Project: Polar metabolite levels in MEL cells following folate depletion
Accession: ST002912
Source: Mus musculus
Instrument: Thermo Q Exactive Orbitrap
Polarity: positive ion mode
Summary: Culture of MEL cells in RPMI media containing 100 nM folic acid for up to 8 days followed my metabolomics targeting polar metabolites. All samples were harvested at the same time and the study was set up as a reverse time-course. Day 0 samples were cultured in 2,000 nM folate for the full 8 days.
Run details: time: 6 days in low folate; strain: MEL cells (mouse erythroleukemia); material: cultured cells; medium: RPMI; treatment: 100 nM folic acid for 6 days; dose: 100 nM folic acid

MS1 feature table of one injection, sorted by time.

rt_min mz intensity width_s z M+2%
10.19 151.096 1.1e5 11 - -
10.19 468.016 8.8e4 14 - -
10.19 148.097 8.7e4 9 - -
10.19 319.090 7.7e4 7 - -
10.19 311.269 6.8e4 7 - -
10.19 375.198 6.2e4 11 - -
10.19 378.071 5.8e4 11 - -
10.19 415.211 5.4e4 20 - -
10.19 272.112 5.3e4 9 - -
10.19 341.027 5.3e4 14 - -
10.19 434.335 5.3e4 7 - -
10.22 755.140 4.5e5 16 1 -
10.22 240.107 2.2e5 18 - -
10.22 204.098 2.1e5 37 - -
10.22 250.092 1.6e5 9 - -
10.22 170.096 1.6e5 537 - -
10.22 172.072 1.6e5 14 - -
10.22 460.269 9.0e4 27 - -
10.22 290.123 6.3e4 27 - -
10.22 251.166 6.2e4 9 - -
10.22 254.175 5.9e4 7 - -
10.22 526.431 5.5e4 138 - -
10.24 428.179 1.7e5 13 1 -
10.24 300.084 7.4e4 9 - -
10.26 340.027 3.5e5 32 - -
10.26 256.094 3.3e5 16 - -
10.26 325.043 2.0e5 11 1 -
10.26 164.055 1.5e5 11 - -
10.26 337.040 1.4e5 7 - -
10.26 791.152 1.1e5 9 - -
10.26 139.018 1.1e5 11 - -
10.26 150.112 9.9e4 14 - -
10.26 255.046 9.5e4 9 - -
10.26 249.108 9.3e4 18 - -
10.26 155.107 7.9e4 208 - -
10.26 308.062 7.1e4 7 - -
10.26 482.405 6.5e4 57 - -
10.26 280.162 6.3e4 7 - -
10.26 283.165 5.4e4 7 - -
10.28 462.111 5.5e4 9 - -
10.30 166.071 6.2e5 18 - -
10.30 405.009 6.1e5 13 1 -
10.30 144.066 4.1e5 16 - -
10.30 174.040 3.5e5 50 - -
10.30 119.090 2.6e5 543 - -
10.30 168.065 2.6e5 18 - -
10.30 572.067 2.2e5 14 - -
10.30 195.123 2.1e5 477 - -
10.30 181.083 1.8e5 18 - -
10.30 814.055 1.5e5 11 - -
10.30 746.384 1.4e5 9 - -
10.30 126.055 1.2e5 16 - -
10.30 653.146 1.2e5 14 - -
10.30 393.290 9.6e4 198 - -
10.30 456.201 8.4e4 11 - -
10.30 732.552 8.4e4 14 - -
10.30 70.065 7.9e4 23 - -
10.30 158.081 7.1e4 118 - -
10.30 275.135 5.5e4 7 - -
10.32 422.036 7.0e5 13 1 -
10.32 439.155 5.8e4 9 - -
10.34 205.082 6.7e5 14 - -
10.34 292.102 2.5e5 13 1 -
10.34 274.092 2.4e5 11 1 -
10.34 652.052 2.3e5 18 - -
10.34 332.156 1.8e5 14 - -
10.34 187.079 1.7e5 11 - -
10.34 637.136 1.5e5 11 - -
10.34 124.087 1.5e5 214 - -
10.34 431.384 1.4e5 158 1 -
10.34 646.043 1.4e5 18 - -
10.34 608.139 1.3e5 11 - -
10.34 296.064 1.0e5 14 - -
10.34 869.138 7.2e4 11 - -
10.34 432.238 6.2e4 21 - -
10.34 352.320 6.2e4 7 - -
10.34 319.124 5.9e4 11 - -
10.38 171.005 3.2e5 14 - -
10.38 226.180 2.0e5 305 - -
10.38 242.042 1.2e5 9 - -
10.38 222.097 8.1e4 9 - -
10.38 371.326 7.4e4 23 - -
10.38 176.103 6.8e4 14 - -
10.38 322.017 5.9e4 21 - -
10.38 251.166 5.6e4 11 - -
10.38 332.279 5.4e4 44 - -
10.41 191.066 6.5e5 14 - -
10.41 868.136 1.9e5 11 - -
10.41 173.021 1.2e5 9 - -
10.41 209.077 8.4e4 51 - -
10.41 230.139 7.1e4 9 - -
10.41 464.373 6.7e4 89 - -
10.41 444.331 5.9e4 11 - -
10.43 282.035 2.7e5 11 - -
10.45 365.112 5.1e5 14 1 2
10.45 307.161 1.3e5 15 - -
10.45 401.061 1.2e5 11 - -
10.45 284.085 1.0e5 11 - -
10.45 212.212 7.7e4 46 - -
10.45 300.059 6.6e4 7 - -
10.45 158.118 6.6e4 44 - -
10.45 156.150 6.5e4 32 - -
10.45 357.194 6.1e4 7 - -
10.45 102.091 5.7e4 11 - -
10.47 259.164 7.0e4 18 - -
10.49 190.107 4.1e5 204 - -
10.49 387.094 2.6e5 10 - -
10.49 492.008 1.8e5 13 1 -
10.49 297.084 1.2e5 13 - -
10.49 234.077 1.1e5 25 - -
10.49 331.076 8.6e4 15 - -
10.49 262.151 8.1e4 13 - -
10.49 493.108 7.1e4 10 - -
10.49 513.977 7.1e4 14 - -
10.49 442.185 7.1e4 13 - -
10.53 237.108 5.0e5 51 - -
10.53 148.097 8.1e4 222 - -
10.53 303.177 5.3e4 12 - -
10.55 347.167 8.8e4 13 - -
10.57 235.092 2.8e5 21 - -
10.57 137.046 2.7e5 14 - -
10.57 346.047 1.8e5 16 - -
10.57 371.036 1.6e5 12 1 -
10.57 204.134 1.3e5 16 - -
10.57 156.987 9.2e4 12 - -
10.57 245.038 9.1e4 9 - -
10.57 236.998 8.7e4 14 - -
10.57 234.145 8.0e4 9 - -
10.57 330.263 7.3e4 189 - -
10.57 275.171 7.1e4 11 - -
10.57 174.998 7.1e4 12 - -
10.57 332.076 6.6e4 21 1 -
10.57 217.191 6.2e4 46 - -
10.57 149.013 6.1e4 44 - -
10.57 292.113 5.9e4 11 - -
10.59 255.008 1.8e5 13 - -
10.59 263.013 1.2e5 10 - -
10.61 232.140 3.6e5 12 - -
10.61 273.253 2.4e5 373 - -
10.61 187.071 2.1e5 12 - -
10.61 288.071 2.0e5 16 1 -
10.61 142.026 1.9e5 14 - -
10.61 210.061 1.9e5 32 - -
10.61 208.044 1.8e5 14 - -
10.61 258.662 1.6e5 24 - -
10.61 289.162 1.5e5 9 - -
10.61 298.079 1.3e5 18 - -
10.61 271.027 1.3e5 8 - -
10.61 261.155 1.2e5 9 - -
10.61 231.026 9.8e4 16 - -
10.61 129.139 9.7e4 16 - -
10.61 224.018 9.2e4 9 - -
10.61 304.161 8.1e4 10 - -
10.61 232.043 7.4e4 16 - -
10.61 157.080 6.0e4 12 - -
10.61 214.032 5.9e4 9 - -
10.61 451.007 5.5e4 14 - -
10.61 410.170 5.3e4 12 - -
10.64 186.062 3.1e5 16 - -
10.64 141.041 9.6e4 16 - -
10.64 253.008 9.2e4 14 - -
10.64 276.155 7.0e4 7 - -
10.64 261.144 6.5e4 9 - -
10.64 246.133 6.3e4 28 - -
10.64 143.040 5.9e4 14 - -
10.64 203.183 5.9e4 37 - -
10.64 243.059 5.9e4 9 - -
10.64 709.513 5.6e4 9 - -
10.68 705.939 1.4e5 18 - -
10.68 97.028 8.5e4 16 - -
10.68 248.053 8.1e4 14 - -
10.68 222.097 7.7e4 23 - -
10.68 314.074 6.3e4 13 - -
10.70 338.076 5.3e5 13 1 -
10.72 221.077 6.1e5 14 - -
10.72 706.226 2.2e5 25 - -
10.72 270.064 1.2e5 13 - -
10.72 213.016 9.3e4 16 - -
10.72 103.955 7.8e4 46 - -
10.72 329.156 6.1e4 14 - -
10.76 617.948 2.9e5 37 - -
10.76 706.082 2.3e5 28 - -
10.76 617.822 2.1e5 37 2 -
10.76 145.050 1.7e5 14 - -
10.76 504.965 1.2e5 10 1 22
10.76 618.449 9.5e4 12 - -
10.76 262.907 9.3e4 13 - -
10.76 212.032 5.6e4 9 - -
10.76 300.891 5.6e4 16 - -
10.76 647.458 5.5e4 30 - -
10.76 259.238 5.4e4 46 - -
10.78 306.094 1.7e5 20 - -
10.78 482.996 1.5e5 14 1 -
10.78 268.103 1.0e5 21 - -
10.78 380.858 9.0e4 14 - -
10.80 283.019 4.2e5 18 - -
10.80 248.087 3.9e5 14 - -
10.80 142.948 3.1e5 16 - -
10.80 618.073 2.9e5 37 - -
10.80 176.961 2.8e5 16 - -
